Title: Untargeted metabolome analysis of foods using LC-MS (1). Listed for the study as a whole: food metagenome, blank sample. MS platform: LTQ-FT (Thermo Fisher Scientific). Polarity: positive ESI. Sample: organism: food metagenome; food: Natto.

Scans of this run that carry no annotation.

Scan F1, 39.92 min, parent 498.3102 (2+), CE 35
10-100%:
796.6057; 795.4919; 585.3651; 489.3149; 398.3748
0-10%:
882.6882; 848.4819; 720.4993; 635.3423; 489.9897; 441.7618; 411.2095; 399.3457; 389.4578; 383.2202; 211.1113; 201.1055; 173.0689

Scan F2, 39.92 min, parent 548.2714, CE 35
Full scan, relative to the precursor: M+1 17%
10-100%:
530.2543; 486.0220; 306.2141
0-10%:
539.4443; 538.5944; 531.1263; 512.4418; 511.5781; 502.2568; 482.4305; 477.3294; 433.2204; 417.3082; 344.2762; 288.2943; 243.1279; 204.9969; 187.7789

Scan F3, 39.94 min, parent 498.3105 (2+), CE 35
10-100%:
795.4984; 585.4402; 489.3380; 398.3904
0-10%:
882.6401; 848.5407; 796.5257; 720.4858; 635.3727; 490.1183; 441.8326; 411.2978; 399.7490; 383.3421; 315.2367; 211.1813; 201.0973; 173.0622

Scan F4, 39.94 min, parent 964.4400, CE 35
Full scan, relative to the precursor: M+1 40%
10-100%:
946.2974; 929.4883; 833.3284; 816.4532; 815.4927; 799.3752; 798.3735; 686.2956; 669.3462; 668.2454
0-10%:
947.3965; 928.4969; 793.4421; 687.3026; 652.2248; 651.3134; 634.3794; 540.4189

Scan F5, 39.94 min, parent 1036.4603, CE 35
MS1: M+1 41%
10-100%:
1019.5198; 1018.4940; 908.2944; 905.3744; 888.3464; 887.3335; 759.2889; 758.3860; 757.7816; 741.2926; 740.3179; 629.3270; 612.2961; 594.3786
0-10%:
870.3219; 869.4071; 723.3245; 516.1423

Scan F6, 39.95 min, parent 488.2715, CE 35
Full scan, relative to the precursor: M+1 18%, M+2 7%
10-100%:
470.3267; 452.2269; 357.1484; 318.2148; 186.9758
0-10%:
479.0663; 469.6522; 442.3086; 374.4071; 340.1418; 339.1806; 329.1862; 300.2294; 293.9453; 261.1205; 243.0384; 227.1100; 171.0709

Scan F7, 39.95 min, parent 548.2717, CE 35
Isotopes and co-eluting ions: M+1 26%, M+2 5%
10-100%:
530.2787; 486.2996; 344.1367; 306.1515
0-10%:
539.0828; 538.3150; 531.4168; 526.4221; 512.2333; 477.3109; 433.4464; 416.1779; 326.1647; 288.2173; 263.1672; 245.0757; 243.2309; 205.0704

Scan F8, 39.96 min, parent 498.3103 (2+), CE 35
10-100%:
796.6447; 795.4833; 585.4383; 489.4026; 398.3583
0-10%:
848.4991; 720.5399; 648.4791; 607.4249; 586.4304; 480.2653; 441.8309; 411.2361; 399.9536; 399.0392; 276.2881; 211.1134; 201.0885

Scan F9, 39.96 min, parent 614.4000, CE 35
10-100%:
398.2649; 397.1888; 369.2556; 298.1309
0-10%:
596.4020; 595.3624; 552.5444; 500.3016; 494.3663; 482.3331; 401.2512; 370.2531; 352.2454; 299.1891; 284.1290; 227.0082; 217.1702; 199.1264

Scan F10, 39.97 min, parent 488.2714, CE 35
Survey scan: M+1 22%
10-100%:
470.3868; 357.1522; 318.1554; 187.0687
0-10%:
453.3411; 452.1863; 442.3218; 389.1242; 340.2330; 339.1961; 329.1964; 311.2649; 300.0508; 294.0585; 261.1316; 243.1499; 228.1004; 170.0280

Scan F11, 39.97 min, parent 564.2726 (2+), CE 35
10-100%:
852.4985; 851.4775; 722.6781; 507.8210; 499.4602; 277.1250
0-10%:
1015.5339; 1014.6672; 736.3010; 723.6198; 679.3943; 589.4375; 555.3203; 549.1715; 546.3050; 508.4737; 498.8028; 249.1575

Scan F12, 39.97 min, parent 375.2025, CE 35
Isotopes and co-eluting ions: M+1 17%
10-100%:
206.0079; 205.0173; 189.0796; 187.9940
0-10%:
358.1869; 357.1481; 277.1058; 276.1089; 261.1671; 245.1103; 244.1696; 243.1972; 227.0593; 172.0253; 171.0048

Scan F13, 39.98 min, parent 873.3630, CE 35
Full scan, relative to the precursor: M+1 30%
10-100%:
855.3679; 756.2849; 739.2951; 738.3034; 728.4017; 721.4265; 720.5859; 593.2662; 576.3492; 575.3332; 558.3551; 557.3441; 540.2233; 464.2842
0-10%:
856.4060; 838.3823; 574.7194; 530.2292

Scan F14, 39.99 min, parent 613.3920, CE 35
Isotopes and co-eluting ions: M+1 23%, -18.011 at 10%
10-100%:
398.2278; 397.2094; 369.2233; 298.1057
0-10%:
596.3652; 595.4249; 552.5725; 500.2617; 494.3753; 482.3334; 401.2381; 370.2285; 352.2372; 316.2467; 299.2377; 284.0571; 227.0169; 217.0733

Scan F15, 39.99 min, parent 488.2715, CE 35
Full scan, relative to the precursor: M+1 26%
10-100%:
470.3640; 357.1518; 329.2525; 318.2169; 187.0294
0-10%:
452.2505; 442.2848; 340.2986; 339.2221; 311.1492; 300.2520; 294.1077; 261.1151; 255.0990; 243.0476; 228.1349; 171.0116; 169.9284

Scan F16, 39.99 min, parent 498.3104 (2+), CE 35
10-100%:
796.4973; 795.5114; 585.3882; 489.4940; 398.4805
0-10%:
882.5386; 848.6485; 720.3954; 586.3713; 481.2974; 442.0348; 411.1951; 399.4819; 383.1678; 276.2603; 211.0163; 200.9976; 173.1515

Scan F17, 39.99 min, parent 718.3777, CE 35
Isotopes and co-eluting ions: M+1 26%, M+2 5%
10-100%:
507.2552; 506.2648
0-10%:
701.3369; 700.3820

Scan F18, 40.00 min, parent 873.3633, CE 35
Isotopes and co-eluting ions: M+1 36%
10-100%:
855.2698; 838.3953; 756.2947; 739.2551; 738.3128; 721.2740; 703.2205; 593.2714; 576.3040; 575.2425; 558.2126; 557.2175; 464.1536
0-10%:
856.4139; 837.3462; 728.3386; 540.2802; 530.3022

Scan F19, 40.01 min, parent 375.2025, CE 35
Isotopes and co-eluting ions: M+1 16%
10-100%:
243.0292; 205.0760; 188.1114
0-10%:
365.9709; 357.1972; 356.0810; 276.2002; 244.1240; 215.0916; 170.9649

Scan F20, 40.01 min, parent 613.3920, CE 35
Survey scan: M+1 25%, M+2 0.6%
10-100%:
398.1931; 397.1906; 369.2191; 298.1591
0-10%:
596.4573; 595.2997; 552.5479; 500.2018; 494.2805; 482.3449; 401.3627; 370.2174; 352.3973; 316.1489; 299.1349; 284.0408; 227.0645; 217.0772

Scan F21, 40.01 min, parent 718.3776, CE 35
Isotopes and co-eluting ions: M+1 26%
10-100%:
507.3264; 506.2711
0-10%:
701.4166; 700.3604; 604.3371; 489.2565; 226.1155

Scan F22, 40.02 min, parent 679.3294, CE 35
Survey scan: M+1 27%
10-100%:
661.3211; 580.2686; 564.4293; 563.3260; 548.2598; 530.1647; 520.2487; 467.4543; 466.3859; 433.1684; 431.2346; 415.1499; 302.1224
0-10%:
660.6288; 643.3372; 502.2013; 419.2644; 284.1007

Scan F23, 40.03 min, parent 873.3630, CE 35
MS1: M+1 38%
10-100%:
855.2997; 756.3470; 739.2802; 738.2841; 721.2587; 593.2242; 576.2231; 575.2350; 558.2658; 557.2808
0-10%:
856.3018; 838.4230; 820.3818; 728.3697; 720.5436; 711.2183; 540.2681; 464.2587

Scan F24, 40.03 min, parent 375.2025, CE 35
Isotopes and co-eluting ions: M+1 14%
10-100%:
243.0035; 204.9809; 188.0986
0-10%:
357.1473; 356.1521; 276.1069; 244.1665; 215.0597; 170.9749

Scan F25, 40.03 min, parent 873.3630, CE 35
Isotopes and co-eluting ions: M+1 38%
10-100%:
857.4496; 856.3793; 855.3815; 838.4241; 757.3930; 756.2866; 740.3266; 739.3088; 738.3120; 722.2559; 721.2845; 594.3823; 593.2719; 576.2790; 575.2639; 558.2222; 557.2622
0-10%:
728.3034

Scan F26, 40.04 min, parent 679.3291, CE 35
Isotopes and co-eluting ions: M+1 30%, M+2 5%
10-100%:
661.4057; 643.3301; 564.4732; 563.3759; 548.2269; 530.3276; 520.2669; 467.2949; 466.3194; 433.2122; 431.0562; 415.2966; 302.0909
0-10%:
660.6033; 580.3171; 502.2191; 401.1508; 284.0645

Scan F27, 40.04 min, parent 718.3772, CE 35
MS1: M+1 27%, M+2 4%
10-100%:
507.2527; 506.3282
0-10%:
701.4631; 700.4336; 604.4410; 489.3718; 341.1831

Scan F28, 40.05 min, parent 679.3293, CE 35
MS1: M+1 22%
10-100%:
661.2703; 580.3381; 564.4338; 563.3866; 548.2151; 530.1696; 520.2355; 467.3382; 466.3237; 433.1886; 431.1284; 415.1584; 302.2184
0-10%:
643.4338; 503.3198; 502.1085; 419.3544; 284.0094

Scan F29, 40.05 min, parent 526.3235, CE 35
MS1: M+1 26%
10-100%:
508.3928; 417.3835; 411.2542; 383.3625; 326.2449; 217.1142; 211.1150
0-10%:
517.2265; 481.8430; 472.3427; 442.1594; 413.2611; 393.3076; 316.1284; 310.1620; 298.0576; 279.8978; 183.1433

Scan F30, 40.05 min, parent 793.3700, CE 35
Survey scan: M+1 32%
10-100%:
775.5351; 774.8111; 662.3246; 645.2754; 644.5310; 515.3254; 498.1269; 405.3378; 369.2155
0-10%:
776.5617; 765.6844; 758.4521; 756.6393; 627.3939; 617.0051; 536.3400; 516.2576; 258.1017

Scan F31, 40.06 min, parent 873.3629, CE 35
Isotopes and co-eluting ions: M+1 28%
10-100%:
856.3936; 855.4584; 838.4168; 757.3173; 756.3223; 740.3489; 739.2953; 738.3090; 722.2930; 721.3225; 594.3779; 593.2969; 576.2845; 575.1979; 559.2589; 558.2860; 557.1985; 464.2592

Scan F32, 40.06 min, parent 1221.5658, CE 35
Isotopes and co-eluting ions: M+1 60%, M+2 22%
10-100%:
1204.6108; 1203.5195; 1105.5758; 1104.4717; 1087.4423; 1086.4238; 1069.3794; 1034.4427; 1033.4193; 1016.4731; 1015.4443; 998.4495; 934.4410; 917.4424; 916.4351; 738.3174; 720.3119; 484.4057

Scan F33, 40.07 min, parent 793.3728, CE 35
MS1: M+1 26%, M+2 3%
10-100%:
775.5028; 774.8140; 765.7240; 662.2999; 645.2988; 644.6149; 617.0571; 515.1971; 498.2362; 497.5589; 405.2244; 369.1862
0-10%:
776.4183; 758.3581; 757.3845; 756.3649; 627.2402; 536.2975

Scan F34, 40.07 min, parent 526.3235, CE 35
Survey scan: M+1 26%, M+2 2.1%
10-100%:
508.3095; 417.3408; 411.1858; 383.2697; 326.2765; 217.0771
0-10%:
517.0565; 481.9253; 460.4039; 442.3510; 413.3254; 393.2924; 316.2311; 310.2158; 298.0515; 211.1111; 183.1203

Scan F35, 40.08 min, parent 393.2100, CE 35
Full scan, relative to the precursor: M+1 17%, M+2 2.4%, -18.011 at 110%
10-100%:
376.1543; 375.2328; 228.0271; 211.0041
0-10%:
357.9558; 347.1982; 330.2244; 280.2077; 261.9420; 245.1928; 200.0910; 183.1529

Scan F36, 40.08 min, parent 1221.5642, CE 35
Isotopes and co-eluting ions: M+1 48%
10-100%:
1204.5073; 1203.5398; 1105.5544; 1104.4536; 1087.4651; 1086.4601; 1034.4609; 1033.4141; 1016.4565; 1015.4603; 998.4753; 934.4238; 917.4115; 916.4095; 738.3842; 721.3597; 720.3044; 484.3253

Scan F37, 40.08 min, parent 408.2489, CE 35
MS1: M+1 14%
10-100%:
226.9824; 199.1331
0-10%:
398.8733; 391.3008; 390.1347; 351.4086; 295.1410; 243.1044; 242.0577; 225.2189; 182.1028; 166.1335

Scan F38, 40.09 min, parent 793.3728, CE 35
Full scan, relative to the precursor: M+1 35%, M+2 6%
10-100%:
775.3013; 662.2680; 645.2707; 644.5029; 515.3275; 498.3380; 497.5635; 405.2619; 369.2647
0-10%:
776.2908; 765.6395; 758.4099; 756.6643; 627.3576; 617.1982; 536.2358; 516.3038; 387.1864

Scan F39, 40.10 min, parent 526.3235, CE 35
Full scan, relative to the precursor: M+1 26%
10-100%:
508.2875; 417.3445; 411.2150; 383.3397; 326.1845; 217.1538
0-10%:
482.2457; 413.3264; 393.3644; 316.3062; 310.1770; 298.2077; 269.1713; 211.1242; 183.2187

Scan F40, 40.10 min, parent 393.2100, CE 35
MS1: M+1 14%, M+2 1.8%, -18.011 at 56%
10-100%:
376.1660; 375.2472; 228.0174; 211.1074
0-10%:
358.1639; 330.1193; 280.1530; 245.1059; 200.1409; 183.2078

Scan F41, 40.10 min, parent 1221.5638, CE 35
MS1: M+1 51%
10-100%:
1204.5239; 1203.5024; 1105.5344; 1104.4558; 1087.4451; 1086.4460; 1069.4565; 1034.4420; 1033.3943; 1016.4612; 1015.4022; 998.4734; 934.4222; 917.4156; 916.4469; 738.2917; 720.3350; 484.3553

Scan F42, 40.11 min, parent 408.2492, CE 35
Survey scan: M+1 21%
10-100%:
390.2324; 226.9898; 199.1152
0-10%:
401.3137; 398.9270; 391.3185; 342.7638; 334.1449; 321.0667; 295.2322; 242.9703; 242.0795; 225.1018; 222.7756; 182.1327; 166.0411

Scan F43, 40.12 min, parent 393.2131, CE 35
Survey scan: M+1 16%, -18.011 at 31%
10-100%:
376.1545; 375.2550; 228.1141; 211.1357
0-10%:
358.0537; 330.0960; 280.1469; 262.2594; 246.1752; 200.0999; 183.1255

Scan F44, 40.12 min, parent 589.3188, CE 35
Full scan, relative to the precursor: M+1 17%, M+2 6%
10-100%:
571.3596; 553.4253; 458.2005; 440.2440; 431.3658; 430.2972
0-10%:
579.9899; 570.2747; 543.3374; 422.2339; 413.1991; 412.2715; 383.1500; 329.2446; 318.1499; 300.1150; 288.1912; 272.2244

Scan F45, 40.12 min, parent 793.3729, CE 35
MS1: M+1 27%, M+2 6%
10-100%:
776.4785; 775.4000; 759.3576; 758.2597; 663.3511; 662.3297; 646.2713; 645.2803; 644.4334; 627.4630; 617.0966; 516.2405; 515.2998; 499.2867; 498.2759; 497.4680; 405.1694; 369.2304

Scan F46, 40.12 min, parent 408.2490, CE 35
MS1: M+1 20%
10-100%:
398.7321; 391.2423; 390.0791; 243.0693; 242.1754; 226.9128; 199.1039
0-10%:
393.8272; 386.3866; 384.6858; 337.9110; 332.8215; 295.3600; 276.9423; 275.9449; 222.8412; 213.1588; 164.8638

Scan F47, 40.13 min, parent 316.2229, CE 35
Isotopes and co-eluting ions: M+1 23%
10-100%:
185.0602; 157.0122
0-10%:
298.0948; 271.2674; 253.1737; 203.0849; 131.9955

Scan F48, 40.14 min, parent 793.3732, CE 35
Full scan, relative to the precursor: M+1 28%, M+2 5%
10-100%:
776.4415; 775.4523; 758.3418; 663.3209; 662.2995; 646.2871; 645.2385; 644.4332; 516.1735; 515.3082; 499.2219; 498.2065; 497.2650; 405.2252; 369.1453
0-10%:
627.2237; 617.1238; 386.2189

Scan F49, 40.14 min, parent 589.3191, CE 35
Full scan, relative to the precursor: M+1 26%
10-100%:
571.2526; 553.3596; 458.1838; 440.2627; 430.2175
0-10%:
579.9854; 543.2862; 431.3256; 422.2220; 413.1689; 412.3216; 383.0869; 339.1490; 329.2621; 318.1031; 300.1035; 288.2659; 272.0809

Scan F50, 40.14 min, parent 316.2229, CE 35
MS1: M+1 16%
10-100%:
184.9918; 157.0269
0-10%:
298.1285; 271.3011; 253.0863; 203.1289; 131.9961

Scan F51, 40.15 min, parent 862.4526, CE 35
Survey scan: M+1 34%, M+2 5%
10-100%:
845.5501; 844.5214; 827.5089; 826.5042; 731.4082; 714.3610; 713.2603; 696.3791; 662.3824; 645.5449; 644.1365; 626.3747; 549.3308; 532.3765; 531.4422
0-10%:
695.4185; 530.3584; 513.3466

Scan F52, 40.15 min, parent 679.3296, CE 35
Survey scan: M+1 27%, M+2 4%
10-100%:
662.3516; 661.3541; 565.3506; 564.4393; 549.2899; 548.2386; 530.2419; 520.2302; 467.3536; 466.3175; 434.3148; 433.2651; 415.2741; 302.1087
0-10%:
663.4554; 643.2597; 580.3247; 431.1678

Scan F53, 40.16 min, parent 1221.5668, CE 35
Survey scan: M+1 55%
10-100%:
1203.5237; 1104.3704; 1087.4678; 1086.3923; 1033.4463; 1016.4778; 1015.4321; 998.5193; 997.4871; 989.6235; 934.5178; 917.3590; 916.3004; 870.3762; 738.3813; 721.2479; 720.2243; 484.3436

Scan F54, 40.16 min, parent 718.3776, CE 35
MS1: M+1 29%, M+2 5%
10-100%:
506.2510
0-10%:
700.4318; 699.5502; 489.3533; 341.2417; 226.0273

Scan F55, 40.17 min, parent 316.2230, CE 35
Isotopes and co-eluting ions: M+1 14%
10-100%:
184.9533; 157.0264
0-10%:
298.0873; 271.0681; 253.1501; 203.0400; 131.9641

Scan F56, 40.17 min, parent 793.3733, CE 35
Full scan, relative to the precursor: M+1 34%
10-100%:
776.4349; 775.4313; 663.3920; 662.3078; 646.3178; 645.3082; 644.4481; 515.2832; 498.2217; 497.4230; 405.2006; 369.1354
0-10%:
758.3611; 628.2054; 617.1046; 536.2357; 516.3289; 499.1704

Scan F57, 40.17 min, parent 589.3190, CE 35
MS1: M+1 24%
10-100%:
571.3503; 553.3955; 458.2017; 440.2150; 431.2572; 430.2363
0-10%:
570.5019; 543.3564; 422.2066; 412.2026; 391.2708; 383.2330; 339.2693; 329.1852; 318.1060; 311.0775; 300.1017; 272.1758

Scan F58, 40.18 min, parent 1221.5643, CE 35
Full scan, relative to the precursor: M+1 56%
10-100%:
1203.6002; 1202.9642; 1104.3896; 1087.4165; 1086.4575; 1069.4529; 1033.4282; 1016.5201; 1015.5029; 998.4828; 997.4845; 934.4960; 917.4697; 916.4342; 738.2590; 720.2566; 703.3566; 484.4082

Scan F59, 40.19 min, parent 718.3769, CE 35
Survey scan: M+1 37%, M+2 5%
10-100%:
506.2889
0-10%:
700.3911; 699.2818; 226.0942

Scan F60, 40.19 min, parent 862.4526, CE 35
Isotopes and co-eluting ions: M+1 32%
10-100%:
845.4537; 844.4772; 827.5533; 826.2117; 731.3564; 714.3212; 713.3932; 695.2250; 662.3732; 644.4079; 626.3245; 549.2877; 532.3887; 531.3600
0-10%:
645.5115; 530.3246; 512.1815; 400.2610

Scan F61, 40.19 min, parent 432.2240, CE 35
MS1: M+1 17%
10-100%:
414.3367; 276.1695; 228.0746; 205.0657; 188.0215
0-10%:
413.2649; 386.1417; 301.3768; 300.1085; 258.0874; 254.0919; 231.2479; 219.1421; 213.0813; 182.9544; 156.9398; 155.0785; 146.0613

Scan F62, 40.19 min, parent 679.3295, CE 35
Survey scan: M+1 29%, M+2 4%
10-100%:
662.3864; 661.3390; 643.3016; 580.3791; 565.4077; 564.4207; 549.2490; 548.2346; 530.2200; 520.2906; 467.3690; 466.4006; 434.2167; 433.1672; 431.1152; 415.2422; 302.0639
0-10%:
531.1786

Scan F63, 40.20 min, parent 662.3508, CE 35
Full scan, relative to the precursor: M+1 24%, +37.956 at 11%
10-100%:
644.4083; 573.3484; 478.2509; 331.1837; 313.3055
0-10%:
643.6207; 626.3768; 556.5577; 555.3851; 549.3316; 545.2927; 486.3469; 460.2414; 429.3722; 384.2712; 346.2514; 316.2277; 242.0883

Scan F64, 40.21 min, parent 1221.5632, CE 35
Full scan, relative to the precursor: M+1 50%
10-100%:
1203.4590; 1104.5518; 1087.4637; 1086.4014; 1069.4147; 1033.4512; 1016.4753; 1015.4583; 998.5415; 997.5432; 934.3959; 916.4011; 899.4092; 738.1892; 721.2781; 720.3082; 484.3734
0-10%:
1204.5039

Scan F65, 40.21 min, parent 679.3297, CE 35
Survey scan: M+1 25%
10-100%:
662.3719; 661.3286; 643.3311; 580.2724; 564.4468; 549.3171; 548.2606; 530.2373; 520.2717; 467.3801; 466.3604; 434.2534; 433.1696; 431.1265; 415.2217; 302.1274
0-10%:
565.4471; 531.3356

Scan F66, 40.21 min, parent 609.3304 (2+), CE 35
10-100%:
1001.6030
0-10%:
1002.6901; 902.5608; 888.5005; 831.5671; 600.2222; 591.4082; 590.3791; 573.1860; 549.8226; 501.2490; 487.3285; 478.2038; 460.1299; 451.9823; 442.2791; 285.1034; 217.1494

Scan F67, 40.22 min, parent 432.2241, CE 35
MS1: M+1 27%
10-100%:
414.3076; 276.1003; 228.0424; 204.9933
0-10%:
422.9498; 413.3456; 386.3214; 369.0844; 301.1252; 300.1116; 257.9451; 219.1087; 188.0459; 182.8893; 156.9615; 145.9992; 128.9856

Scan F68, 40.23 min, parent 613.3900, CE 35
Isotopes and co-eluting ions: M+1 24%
10-100%:
397.1964; 369.2335; 298.1804
0-10%:
604.2188; 595.4760; 552.3831; 505.7462; 499.8907; 494.2662; 491.1722; 401.2204; 378.1498; 352.3289; 284.2148; 239.1114; 226.9901; 217.1006; 199.2079

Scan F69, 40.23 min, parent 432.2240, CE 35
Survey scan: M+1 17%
10-100%:
414.2898; 276.1010; 227.9576; 205.0500
0-10%:
422.6571; 413.3862; 386.3262; 369.1804; 300.1879; 258.1160; 219.1927; 213.0622; 188.1108; 182.9748; 156.9218; 155.1080; 129.0543

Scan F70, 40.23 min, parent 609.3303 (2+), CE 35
10-100%:
1001.5800
0-10%:
1002.6728; 903.5298; 902.5334; 888.4846; 831.4574; 600.3339; 591.3670; 590.2740; 549.8679; 501.3030; 487.3183; 478.2854; 460.2222; 450.3961; 442.2164; 285.1003; 217.1447

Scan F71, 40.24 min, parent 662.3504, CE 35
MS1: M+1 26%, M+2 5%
10-100%:
644.2984; 573.3797; 478.2697; 331.1708; 313.2003
0-10%:
653.1956; 645.2484; 643.3962; 631.8641; 626.3213; 609.3777; 593.5780; 555.3670; 486.4496; 346.2393; 316.1084; 253.0573; 242.1498

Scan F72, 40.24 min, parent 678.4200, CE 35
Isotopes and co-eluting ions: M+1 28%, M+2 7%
10-100%:
563.3592; 466.3647
0-10%:
668.8692; 665.7147; 660.3547; 659.5777; 351.2157

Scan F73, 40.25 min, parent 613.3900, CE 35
10-100%:
397.2231; 369.2083; 298.2058
0-10%:
604.5208; 595.4514; 594.5759; 505.9255; 499.9952; 497.3461; 494.3101; 491.1533; 482.2992; 401.2379; 378.0804; 352.2781; 284.1462; 227.0901; 217.1693

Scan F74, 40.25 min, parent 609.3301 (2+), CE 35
10-100%:
1001.5705; 217.1107
0-10%:
1002.5471; 902.5588; 888.5413; 831.5157; 599.5745; 591.2635; 590.4756; 573.3835; 549.8954; 501.2213; 492.1802; 487.2557; 478.1679; 460.2987; 442.2560; 285.1614
